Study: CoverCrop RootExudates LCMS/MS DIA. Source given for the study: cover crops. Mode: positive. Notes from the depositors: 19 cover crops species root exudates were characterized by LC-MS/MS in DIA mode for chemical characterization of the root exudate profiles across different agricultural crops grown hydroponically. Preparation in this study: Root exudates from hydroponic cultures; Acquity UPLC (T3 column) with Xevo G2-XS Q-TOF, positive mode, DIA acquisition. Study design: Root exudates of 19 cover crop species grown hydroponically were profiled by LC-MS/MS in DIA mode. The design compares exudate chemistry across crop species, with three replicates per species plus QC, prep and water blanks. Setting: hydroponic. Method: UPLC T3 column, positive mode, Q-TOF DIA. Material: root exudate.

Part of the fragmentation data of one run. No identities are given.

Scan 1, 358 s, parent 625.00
         m/z    intensité
-------------------------
     84.9602           12
    114.0914           18
    133.0859            9
    151.0396            8
    167.0343            8
    201.0480            9
    252.1760           10
    254.1898            9
    279.0948           10
    315.0870           67
    316.0897           10
    389.2508           42
    425.2506           13
    427.2656           20
    475.2512           15
    486.2714           11
    507.3136           22
    513.1380           12
    519.2787           10
    557.1625          100
    558.1658           24
    563.3038           13

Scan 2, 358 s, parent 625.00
         m/z    intensité
-------------------------
     84.9599            8
    114.0918           12
    167.0340           10
    175.0398            8
    252.1759            8
    254.1904            8
    255.0657            9
    279.0936            7
    300.0631            9
    315.0867          100
    316.0906           19
    389.2512           35
    425.2491           10
    427.2655           17
    475.2514            7
    486.2723           17
    486.7733            7
    507.3134           15
    513.1376           12
    557.1629           37
    558.1674            9
    563.3033           16

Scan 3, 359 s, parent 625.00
         m/z    intensité
-------------------------
     84.9601            4
    114.0911            7
    167.0343           11
    175.0392            8
    201.0481            4
    254.1910            5
    255.0656            8
    259.0970            6
    300.0633            9
    315.0870          100
    316.0906           17
    366.2261            5
    369.1521            4
    389.2512           20
    425.2514            5
    427.2663            9
    486.2716           16
    486.7742            7
    507.3138            7
    513.1369            9
    557.1635            8
    563.3041           12

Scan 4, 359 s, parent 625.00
         m/z    intensité
-------------------------
     84.9599            3
    114.0917            5
    167.0341           11
    175.0392            8
    252.1754            4
    255.0656            8
    259.0968            7
    261.2325            3
    300.0632            9
    315.0867          100
    316.0902           17
    366.2252            7
    369.1515            4
    389.2510           17
    425.2512            3
    427.2662            6
    486.2716           17
    486.7734            8
    507.3141            5
    513.1367            6
    519.3888            3
    563.3035            8

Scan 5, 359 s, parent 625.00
         m/z    intensité
-------------------------
    114.0916            4
    167.0343           11
    175.0393            8
    252.1757            4
    255.0655            9
    259.0964            6
    261.2325            3
    272.0688            3
    300.0631           10
    315.0866          100
    315.2662            3
    316.0900           18
    337.0678            3
    366.2248            7
    389.2510           20
    390.2542            3
    427.2664            3
    486.2717           19
    486.7735            8
    507.3130            4
    513.1357            3
    563.3037            5

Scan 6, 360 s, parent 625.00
         m/z    intensité
-------------------------
    114.0918            4
    133.0887            3
    139.0398            3
    152.1078            3
    167.0343           11
    175.0389            8
    252.1762            5
    255.0652            9
    259.0967            6
    261.2331            4
    272.0687            3
    300.0630           10
    315.0868          100
    315.2663            3
    316.0903           18
    337.0690            3
    366.2255            7
    389.2511           27
    390.2542            5
    486.2715           18
    486.7744            8
    563.3041            3

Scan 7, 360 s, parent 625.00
         m/z    intensité
-------------------------
     84.9598            3
    114.0918            5
    139.0389            3
    167.0340           11
    175.0389            8
    252.1761            6
    255.0656            8
    259.0969            6
    261.2329            6
    272.0685            3
    300.0633            9
    315.0867          100
    315.2665            3
    316.0901           17
    366.2251            6
    389.2510           41
    390.2547            8
    486.2715           19
    486.7739            9
    519.2783            4
    563.3033            4
    607.3300            5

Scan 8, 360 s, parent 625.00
         m/z    intensité
-------------------------
     84.9603            5
    114.0918            7
    133.0870            5
    167.0348           11
    175.0399            8
    252.1759           10
    255.0654            8
    259.0976            6
    261.2329            7
    300.0636            9
    315.0867          100
    316.0900           17
    366.2248            5
    389.2511           76
    390.2546           14
    486.2718           20
    486.7740            9
    508.2850            5
    519.2786            8
    541.3522            5
    563.3046            8
    607.3300           16

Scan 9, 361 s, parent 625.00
         m/z    intensité
-------------------------
    114.0915           10
    133.0869            7
    167.0343            6
    201.0471            5
    252.1744           12
    261.2326            6
    279.0938            5
    291.1578            6
    315.0863           61
    316.0898           10
    389.2506          100
    390.2545           19
    427.2644            6
    437.3395            9
    455.3521            5
    486.2714           11
    508.2851            9
    519.2778           11
    541.3510            7
    563.3032           15
    607.3295           30
    608.3337            8

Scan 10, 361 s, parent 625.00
         m/z    intensité
-------------------------
     84.9598            4
    114.0915            8
    133.0875            7
    149.0237            4
    201.0474            4
    252.1747            9
    291.1571            7
    315.0868           20
    389.2511          100
    390.2546           18
    427.2661            6
    437.3415           10
    441.2123            5
    455.3524            7
    498.2300            5
    508.2845            7
    519.2785            7
    541.3523            5
    563.3025           14
    576.3862            4
    607.3301           27
    608.3339            7

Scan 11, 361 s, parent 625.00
         m/z    intensité
-------------------------
     84.9596            4
    114.0915            7
    133.0864            4
    201.0475            4
    252.1748            7
    291.1575            8
    315.0877            6
    389.2507          100
    390.2546           19
    419.3302            3
    427.2654            7
    437.3409            8
    441.2119            5
    455.3514            5
    498.2298            4
    508.2845            5
    519.2774            5
    563.3027           12
    576.3855            4
    601.1884            5
    607.3293           18
    608.3333            4

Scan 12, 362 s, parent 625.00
         m/z    intensité
-------------------------
     84.9599            4
    114.0919            5
    133.0869            3
    149.0237            3
    201.0471            3
    252.1754            5
    279.0939            4
    291.1568            8
    329.1026            3
    389.2510          100
    390.2547           19
    427.2657           11
    437.3402            5
    441.2092            3
    455.3523            4
    508.2829            3
    519.2788            3
    563.3036            9
    576.3854            4
    601.1893           17
    602.1928            5
    607.3298            9

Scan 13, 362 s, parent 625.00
         m/z    intensité
-------------------------
     84.9599            4
     91.0546            3
    114.0917            6
    133.0874            3
    149.0238            3
    201.0474            3
    252.1750            4
    266.1772            4
    279.0946            3
    291.1571            8
    329.1022            8
    337.1985            3
    389.2512          100
    390.2545           18
    427.2667           17
    428.2719            4
    437.3415            3
    563.3044            6
    576.3855            3
    601.1898           40
    602.1929           11
    607.3298            4

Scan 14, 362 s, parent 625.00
         m/z    intensité
-------------------------
     84.9601            3
     91.0541            3
    107.0859            3
    114.0918            6
    149.0238            3
    201.0475            3
    252.1752            4
    266.1759            7
    279.0946            3
    291.1573            7
    313.0717            3
    329.1026           15
    337.1995            3
    389.2513          100
    390.2549           19
    427.2668           25
    428.2707            5
    508.2862            3
    563.3040            6
    601.1898           69
    602.1936           20
    603.1966            4

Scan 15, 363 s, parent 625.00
         m/z    intensité
-------------------------
     84.9602            4
     91.0544            4
    114.0917            5
    149.0243            3
    180.1755            4
    252.1759            3
    266.1746           10
    282.1380            4
    291.1578            5
    313.0717            5
    329.1024           21
    330.1057            3
    389.2513          100
    390.2553           19
    427.2667           25
    428.2712            5
    508.2862            6
    563.3049            8
    601.1891           95
    602.1932           28
    603.1957            6
    617.1643            4

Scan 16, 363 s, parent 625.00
         m/z    intensité
-------------------------
    114.0914            4
    149.0240            3
    180.1752            3
    266.1741            8
    282.1381            3
    313.0709            4
    329.1025           19
    330.1054            3
    351.0847            3
    389.2511           84
    390.2546           15
    427.2667           19
    428.2710            4
    435.3227            3
    508.2849            9
    508.7876            4
    563.3029            6
    601.1892          100
    601.4370            3
    602.1927           29
    603.1948            6
    617.1642            4

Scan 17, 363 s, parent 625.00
         m/z    intensité
-------------------------
    114.0918            3
    149.0236            3
    266.1751            4
    269.0922            3
    313.0718            2
    329.1021           12
    389.2511           63
    390.2542           12
    427.2664           16
    428.2700            4
    435.3228            3
    508.2852            9
    508.7867            4
    515.2292            2
    563.3037            4
    601.1893          100
    601.4373            3
    602.1930           30
    603.1956            7
    617.1636            4

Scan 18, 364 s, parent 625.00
         m/z    intensité
-------------------------
    114.0917            2
    149.0233            3
    269.0925            4
    329.1025            6
    389.2513           50
    390.2548            9
    427.2670           18
    428.2710            4
    508.2849           10
    508.7867            5
    515.2300            4
    560.2517            3
    563.3038            2
    601.1894          100
    601.4372            4
    602.1930           29
    603.1957            7
    617.1641            4

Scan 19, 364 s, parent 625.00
         m/z    intensité
-------------------------
    114.0920            2
    149.0237            3
    269.0930            6
    329.1024            3
    389.2513           45
    390.2548            8
    427.2672           23
    428.2707            5
    482.6736            3
    508.2851           10
    508.7869            5
    515.2302            7
    560.2505            5
    601.1896          100
    601.4373            4
    602.1932           29
    603.1960            7
    617.1637            4

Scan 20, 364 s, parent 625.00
         m/z    intensité
-------------------------
    114.0918            3
    133.0876            3
    149.0239            3
    269.0924           13
    389.2512           53
    390.2546           10
    427.2668           37
    428.2702            8
    431.1454            4
    482.6734            6
    483.1764            3
    508.2850           12
    508.7865            6
    515.2300           14
    516.2340            4
    560.2507           11
    561.2538            4
    601.1893          100
    601.4370            3
    602.1931           28
    603.1959            6
    617.1641            4

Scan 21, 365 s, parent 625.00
         m/z    intensité
-------------------------
    114.0913            6
    225.0658            6
    251.0833            5
    269.0920           30
    351.2140            6
    389.2510           84
    390.2547           16
    427.2671           68
    428.2705           15
    431.1448            9
    482.6731           12
    483.1748            6
    508.2847           15
    508.7875            6
    515.2292           31
    516.2325           10
    551.3403            6
    560.2506           24
    561.2539            8
    601.1892          100
    602.1932           29
    603.1971            6

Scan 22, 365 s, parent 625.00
         m/z    intensité
-------------------------
    114.0918            8
    225.0664            7
    269.0927           33
    351.2145           13
    389.2514          100
    390.2544           19
    427.2669           73
    428.2704           16
    431.1453           10
    482.6733           13
    483.1759            8
    508.2845           10
    515.2296           38
    516.2335           11
    519.2775            7
    551.3408            8
    560.2511           28
    561.2549            9
    563.3037            7
    601.1894           55
    602.1930           16
    607.3297            7

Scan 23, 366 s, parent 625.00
         m/z    intensité
-------------------------
    114.0920           10
    222.1284            8
    269.0923           27
    313.0717           12
    351.2145           19
    389.2514          100
    390.2551           18
    423.3626           11
    427.2669           57
    428.2708           12
    431.1451            8
    439.3571            7
    482.6740           11
    515.2300           28
    516.2338            8
    519.2778           11
    551.3400           10
    560.2509           22
    561.2542            7
    563.3037           12
    601.1895           23
    607.3309           10

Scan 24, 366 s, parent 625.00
         m/z    intensité
-------------------------
    114.0917           13
    222.1279           11
    252.1751            8
    269.0924           21
    313.0717           19
    351.2142           24
    389.2512          100
    390.2539           18
    406.3047            8
    423.3629           22
    427.2664           42
    428.2704            9
    439.3564            8
    441.2112           15
    469.2430            9
    515.2300           22
    519.2775           13
    551.3396           13
    560.2504           15
    563.3036           17
    601.1899            8
    607.3296           11

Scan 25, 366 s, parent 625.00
         m/z    intensité
-------------------------
     84.9597           12
    114.0919           19
    222.1284           16
    269.0919           17
    313.0704           21
    351.2140           24
    387.2351           13
    389.2511          100
    390.2538           19
    423.3615           34
    424.3654           10
    427.2662           41
    441.2097           36
    442.2172           13
    469.2413           12
    515.2286           16
    519.2773           20
    551.3400           17
    560.2509           12
    563.3038           20
    607.3299           12
    619.4391           12

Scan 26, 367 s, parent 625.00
         m/z    intensité
-------------------------
     84.9597           15
    114.0916           26
    222.1288           17
    269.0920           16
    279.0940           15
    313.0718           20
    315.1166           19
    351.2146           25
    387.2359           24
    389.2510          100
    390.2543           18
    423.3615           43
    427.2664           74
    428.2717           14
    441.2096           59
    442.2141           18
    515.2303           17
    519.2766           27
    551.3403           23
    563.3038           20
    607.3296           15
    619.4402           30

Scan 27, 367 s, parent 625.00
         m/z    intensité
-------------------------
     84.9599           15
    114.0915           23
    201.0470           15
    269.0935           12
    279.0939           12
    285.0775           16
    315.1183           19
    351.2146           16
    387.2351           24
    389.2514           60
    423.3614           25
    427.2669          100
    428.2713           20
    441.2105           48
    515.2311           13
    519.2775           25
    530.2987           14
    551.3401           15
    563.3047           15
    607.3304           22
    619.4412           45
    620.4450           15

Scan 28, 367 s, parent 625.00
         m/z    intensité
-------------------------
     84.9595           11
    114.0915           18
    201.0471           10
    269.0924           10
    279.0940           10
    285.0765           30
    315.1187           15
    387.2346           18
    389.2507           31
    427.2665          100
    428.2707           22
    441.2104           25
    455.3510           31
    473.3614           14
    506.3566           17
    519.2779           18
    530.2982           21
    551.3408           10
    563.3032           14
    607.3300           30
    619.4401           41
    620.4429           14

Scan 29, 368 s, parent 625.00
         m/z    intensité
-------------------------
    114.0915           17
    243.0657           11
    285.0761           54
    315.1197           13
    387.2354           23
    389.2495           20
    427.2665           98
    428.2701           20
    437.3408           26
    441.2114           13
    455.3518          100
    456.3553           30
    473.3626           41
    474.3674           12
    506.3565           36
    519.2778           14
    530.2980           35
    530.7990           18
    563.3040           22
    607.3297           40
    619.4381           40
    620.4423           12

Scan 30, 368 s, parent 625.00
         m/z    intensité
-------------------------
    114.0918            8
    133.0876            7
    243.0662            7
    285.0763           36
    387.2349           11
    389.2498            7
    427.2663           32
    437.3413           27
    438.3452            8
    455.3520          100
    456.3551           30
    457.3612            8
    473.3624           42
    474.3661           13
    506.3570           30
    507.3591            8
    530.2975           24
    530.7996           11
    563.3037           14
    607.3298           20
    613.3716           11
    619.4368           17
